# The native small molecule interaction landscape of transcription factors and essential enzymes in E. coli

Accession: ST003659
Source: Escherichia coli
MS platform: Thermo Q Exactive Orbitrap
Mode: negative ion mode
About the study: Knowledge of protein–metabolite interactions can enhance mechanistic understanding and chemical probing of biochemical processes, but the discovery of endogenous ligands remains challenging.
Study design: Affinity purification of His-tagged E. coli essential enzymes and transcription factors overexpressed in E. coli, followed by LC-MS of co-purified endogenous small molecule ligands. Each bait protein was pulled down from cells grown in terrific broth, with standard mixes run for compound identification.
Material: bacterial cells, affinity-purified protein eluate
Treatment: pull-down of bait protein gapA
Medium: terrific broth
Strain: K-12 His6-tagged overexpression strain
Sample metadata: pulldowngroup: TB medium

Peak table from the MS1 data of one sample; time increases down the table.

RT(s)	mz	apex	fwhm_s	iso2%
351	350.839	2.3e4	36	-
351	221.117	1.9e4	20	-
352	160.083	3.6e4	17	-
352	256.926	2.2e4	34	-
352	118.941	1.7e4	13	-
354	294.903	4.3e4	32	-
354	440.860	2.9e4	27	-
354	161.063	2.8e4	52	-
354	206.949	1.8e4	20	-
354	230.945	1.6e4	20	-
355	293.175	1.6e4	11	-
356	188.938	6.8e4	37	-
356	168.056	2.4e4	67	-
356	269.176	2.0e4	23	-
356	181.013	1.6e4	11	-
356	187.116	1.5e4	17	-
357	147.080	3.0e4	18	-
357	145.065	1.4e4	6	-
359	212.092	1.8e4	10	-
360	237.113	3.5e4	10	-
360	195.065	2.2e4	272	-
360	281.139	1.6e4	23	-
360	253.082	1.5e4	11	-
361	175.087	2.7e4	10	-
361	133.065	1.8e4	17	-
361	139.050	1.7e4	42	-
361	137.096	1.6e4	10	-
362	271.191	4.3e4	10	-
365	209.081	2.1e4	222	-
365	145.068	1.7e4	34	-
368	130.991	1.9e4	16	-
369	173.956	9.5e4	212	-
369	174.954	6.5e4	211	-
369	166.993	6.2e4	9	-
369	191.055	4.8e4	219	-
369	208.934	3.9e4	67	-
369	175.024	3.6e4	122	-
369	118.997	3.5e4	57	-
369	235.118	2.3e4	27	-
369	207.102	1.6e4	10	-
369	224.027	1.6e4	10	-
370	155.946	5.3e4	140	-
370	205.071	5.1e4	229	-
370	163.024	4.7e4	149	-
370	165.003	2.4e4	163	-
370	298.942	2.3e4	10	-
370	181.035	2.3e4	27	-
370	269.077	2.2e4	30	-
370	219.050	2.0e4	8	-
370	127.002	2.0e4	50	-
370	132.922	1.8e4	9	-
370	211.060	1.7e4	38	-
371	191.019	7.5e4	34	-
371	270.207	6.4e4	6	-
371	171.977	2.9e4	185	-
371	130.058	2.7e4	338	-
371	195.050	2.4e4	115	-
371	255.160	2.1e4	14	-
371	287.150	1.7e4	14	-
373	139.002	2.9e4	283	-
373	140.985	2.6e4	324	-
373	176.935	2.6e4	16	-
373	233.066	2.5e4	19	-
373	249.098	2.1e4	22	-
373	197.044	1.8e4	19	-
374	327.181	7.3e4	8	-
374	130.086	5.5e4	327	-
374	290.893	3.7e4	21	-
374	297.170	3.3e4	33	-
374	295.155	2.3e4	19	-
374	157.013	2.1e4	30	-
374	315.181	1.9e4	6	-
375	350.860	9.2e4	40	-
375	235.953	7.0e4	38	-
375	135.029	5.7e4	184	-
375	270.904	5.6e4	65	-
375	214.859	5.6e4	102	-
375	242.066	3.6e4	63	-
375	295.830	3.3e4	15	-
375	368.870	2.5e4	11	-
375	134.864	2.2e4	9	-
375	242.103	2.2e4	41	-
375	293.124	2.0e4	28	-
375	189.127	1.9e4	9	-
375	210.040	1.9e4	16	-
375	221.066	1.7e4	10	-
376	193.090	1.2e5	6	-
376	256.846	6.8e4	64	-
376	400.762	3.0e4	18	-
378	398.761	2.3e4	10	-
378	193.035	2.3e4	15	-
378	397.763	2.0e4	10	-
380	176.894	2.8e4	87	-
380	277.180	2.7e4	154	-
380	351.860	2.5e4	23	-
381	236.979	1.1e5	8	-
381	270.888	3.8e4	50	-
381	300.018	3.2e4	58	-
381	307.155	2.9e4	6	-
381	152.070	1.9e4	220	-
383	255.196	6.8e4	55	-
383	294.982	6.2e4	10	-
383	286.002	4.2e4	66	-
383	338.795	3.8e4	55	-
383	162.048	2.5e4	233	-
383	357.228	2.4e4	16	-
383	185.111	2.1e4	282	-
383	158.992	1.9e4	37	-
384	290.176	8.2e4	6	-
384	241.870	4.4e4	60	-
384	369.300	3.8e4	9	-
384	150.055	2.3e4	297	-
384	212.092	1.9e4	15	-
384	251.128	1.9e4	23	-
385	249.149	2.5e4	300	-
386	285.207	3.3e4	42	-
386	342.798	2.4e4	19	-
386	336.795	2.1e4	18	-
386	234.157	2.1e4	9	-
388	162.959	3.6e4	35	-
388	240.087	1.9e4	14	-
388	278.828	1.9e4	19	-
389	218.104	6.2e4	9	-
389	337.796	4.2e4	57	-
389	209.154	3.7e4	35	-
389	323.234	3.0e4	5	-
389	261.222	2.5e4	319	-
389	255.160	2.2e4	11	-
389	133.065	1.9e4	9	-
390	236.105	1.1e5	5	-
390	221.154	8.0e4	6	-
390	225.149	4.8e4	14	-
390	221.117	3.2e4	6	-
390	299.186	3.1e4	35	-
390	163.087	3.1e4	335	-
390	387.202	2.5e4	31	-
390	228.931	2.4e4	15	-
390	161.035	2.0e4	281	-
390	327.217	1.9e4	14	-
390	371.207	1.8e4	5	-
391	264.820	2.4e4	9	-
393	295.155	4.8e4	11	-
393	177.094	3.1e4	33	-
393	339.796	2.6e4	34	-
394	241.976	8.0e4	66	-
394	340.795	5.7e4	41	-
394	151.987	3.7e4	106	-
394	334.797	3.2e4	41	-
394	244.874	3.2e4	26	-
394	318.848	2.6e4	26	-
394	144.102	2.4e4	14	-
394	123.080	2.3e4	237	-
394	194.988	2.3e4	145	-
394	195.065	2.3e4	21	-
394	260.852	1.9e4	14	-
395	250.144	1.2e5	9	-
395	262.976	1.1e5	6	-
395	280.983	1.1e5	9	-
395	341.233	5.4e4	15	-
395	393.101	4.5e4	9	-
395	397.186	3.6e4	10	-
395	171.847	2.8e4	62	-
395	257.175	2.5e4	13	-
396	344.979	1.2e5	7	-
396	241.038	8.6e4	34	-
396	147.083	6.2e4	43	-
396	170.995	3.8e4	203	-
396	143.914	3.7e4	63	-
398	411.348	5.7e4	5	-
398	198.149	2.3e4	5	-
398	227.056	2.2e4	13	-
399	355.204	1.2e5	6	-
399	274.880	5.9e4	114	-
399	217.180	4.2e4	6	-
399	311.223	4.1e4	43	-
399	146.992	3.5e4	143	-
399	235.871	3.0e4	39	-
399	186.040	2.8e4	129	-
399	463.291	2.7e4	11	-
399	211.060	2.4e4	15	-
399	128.070	2.3e4	306	-
399	207.050	1.9e4	10	-
400	122.966	2.3e4	19	-
401	325.238	4.6e4	6	-
401	227.985	3.4e4	39	-
401	387.192	2.5e4	5	-
403	197.154	6.5e4	9	-
403	315.254	5.8e4	11	-
403	214.180	4.2e4	6	-
403	228.983	3.4e4	20	-
403	152.985	2.7e4	119	-
403	355.249	2.6e4	8	-
403	150.055	2.4e4	13	-
403	152.070	2.0e4	10	-
404	399.275	5.0e4	8	-
404	241.180	4.8e4	76	-
404	133.068	2.5e4	11	-
405	394.975	5.4e4	14	-
405	301.038	4.0e4	35	-
405	116.893	3.5e4	67	-
